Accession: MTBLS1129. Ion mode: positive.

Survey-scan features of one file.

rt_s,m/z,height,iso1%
392,459.245,7.5e3,-
392,475.212,4.4e4,-
392,300.992,7.7e3,19
392,363.319,6.2e3,-
392,518.258,3.0e4,20
392,480.535,2.6e4,-
393,414.357,1.1e4,-
393,520.809,9.7e3,-
393,281.659,9.9e3,-
393,524.361,5.1e4,-
393,468.308,2.1e4,20
393,361.234,1.5e4,-
393,281.662,1.0e4,-
393,522.888,1.0e4,-
393,399.176,7.7e3,22
393,272.666,1.8e4,-
394,289.658,1.1e4,30
394,411.095,1.0e4,-
394,301.141,5.3e3,-
394,581.305,1.1e4,28
394,342.336,9.0e3,22
394,637.265,7.8e3,-
394,621.298,7.3e3,30
395,452.373,2.3e4,25
395,319.138,5.3e3,-
395,274.656,2.3e4,26
395,524.297,3.3e4,-
395,533.342,1.1e4,-
396,512.308,1.7e4,54
396,365.352,1.6e4,24
396,252.643,8.3e3,-
397,565.255,8.4e3,-
397,965.560,7.7e3,50
397,464.703,4.7e4,-
397,464.814,3.1e4,-
397,483.289,2.9e4,55
397,292.300,2.4e4,20
397,414.357,1.5e4,26
397,465.714,1.1e4,-
397,520.236,8.6e3,41
397,446.300,7.5e3,23
397,518.322,6.8e3,-
397,358.367,2.9e4,22
397,243.647,1.7e4,39
397,443.248,1.3e4,-
397,270.609,1.1e4,-
397,441.207,1.1e4,20
397,343.224,1.1e4,29
397,279.092,1.1e4,-
397,310.309,8.9e3,23
397,440.406,7.7e3,32
398,482.235,1.5e4,-
398,471.283,5.1e3,-
398,273.667,4.9e4,28
398,532.382,3.1e4,-
398,528.341,2.4e4,23
398,272.659,1.6e4,31
398,508.604,1.1e4,-
398,505.319,1.0e4,51
398,592.327,6.5e3,28
398,359.367,5.7e3,24
398,265.676,5.3e3,-
398,525.308,1.1e4,38
398,780.510,5.5e3,41
398,586.324,5.4e3,-
399,293.662,4.2e4,28
399,548.608,8.4e3,-
399,494.317,5.2e3,-
399,632.323,6.7e3,36
399,285.674,5.1e3,43
399,463.211,6.0e3,-
399,368.351,3.3e4,-
399,450.295,1.4e4,24
399,369.352,1.4e4,22
399,490.290,1.3e4,-
399,253.633,1.3e4,28
400,335.259,9.7e3,19
400,317.247,8.2e3,23
400,736.483,7.8e3,38
401,510.585,4.4e4,6
401,594.305,2.2e4,29
401,283.661,1.3e4,-
401,316.632,8.3e3,15
401,492.343,7.1e3,-
401,510.761,6.4e3,-
401,611.297,6.3e3,-
401,473.262,7.4e3,-
402,331.263,1.2e4,20
402,692.456,7.4e3,32
402,506.807,5.1e3,-
402,722.501,6.8e3,39
402,284.226,2.2e4,-
402,350.325,1.9e4,21
402,252.643,5.9e3,-
403,305.269,3.1e4,16
403,371.275,2.8e4,20
403,349.294,1.8e4,-
403,467.330,9.9e3,-
403,151.097,7.2e3,-
403,243.647,1.2e4,39
403,464.703,3.1e4,10
403,292.300,1.7e4,19
403,483.287,1.6e4,53
403,464.814,1.3e4,21
403,243.644,1.2e4,25
403,678.475,8.9e3,40
404,490.262,9.5e3,24
404,477.287,7.6e3,54
404,530.357,2.4e4,23
404,245.635,2.1e4,25
404,474.294,2.0e4,35
404,273.663,1.4e4,-
404,452.530,1.3e4,-
404,528.342,1.0e4,23
404,648.430,6.9e3,-
404,447.217,9.6e3,21
404,426.359,9.7e3,-
404,272.659,7.7e3,-
405,506.359,4.5e4,24
405,494.358,2.4e4,24
405,634.450,1.4e4,36
405,516.342,5.5e3,-
406,604.408,6.0e3,-
406,590.425,1.7e4,29
406,143.996,8.7e3,-
407,546.399,1.8e4,27
407,551.355,5.4e3,29
407,158.028,2.3e4,-
407,165.989,7.1e3,-
408,534.391,1.3e4,27
408,349.273,1.1e4,26
408,512.306,9.6e3,22
408,677.338,6.3e3,37
408,255.945,6.1e3,-
408,142.977,1.6e4,-
408,537.363,1.1e4,-
408,512.311,9.3e3,23
408,167.013,7.3e3,-
408,558.350,5.6e3,-
408,536.372,4.3e4,-
408,532.383,3.4e4,-
408,502.372,1.2e4,26
408,507.330,9.3e3,-
408,287.662,7.1e3,-
408,264.644,6.9e3,33
408,485.233,6.6e3,-
409,184.004,6.6e3,-
409,644.377,3.5e4,28
409,331.262,1.3e4,21
409,341.664,8.3e3,34
409,458.345,7.1e3,-
409,463.302,1.1e4,-
409,533.386,8.5e3,-
410,110.009,1.0e4,-
410,360.361,1.3e4,28
410,419.275,1.2e4,24
410,303.231,6.5e3,20
411,449.274,2.3e4,-
411,280.300,7.0e3,20
411,474.295,3.2e4,22
411,245.635,2.7e4,24
411,452.531,2.1e4,-
411,428.584,1.8e4,-
411,450.357,1.8e4,25
411,447.217,1.3e4,22
411,262.123,6.8e3,-
411,450.352,1.8e4,24
411,574.386,1.3e4,27
411,507.268,8.5e3,-
412,324.290,2.2e4,20
412,346.271,1.7e4,21
412,370.272,1.4e4,29
412,313.273,1.3e4,-
412,496.373,1.2e4,22
412,523.234,8.5e3,-
412,348.289,7.7e3,26
412,494.358,1.9e4,22
413,81.522,1.8e4,-
413,477.229,1.5e4,21
413,520.273,2.2e4,22
413,482.551,1.3e4,-
413,260.641,4.1e4,30
414,476.373,5.1e3,26
414,115.964,7.1e3,-
414,184.073,1.6e4,-
414,562.326,1.5e4,30
414,631.329,9.8e3,26
414,506.359,9.1e3,-
414,282.673,7.9e3,-
414,546.588,7.6e3,-
414,487.279,7.5e3,-
414,364.253,6.5e3,-
415,524.602,4.6e4,7
415,608.324,2.6e4,33
415,323.639,9.7e3,33
415,240.099,9.4e3,10
415,524.785,7.9e3,-
415,625.311,7.1e3,54
415,290.669,7.2e3,31
415,543.343,6.2e3,65
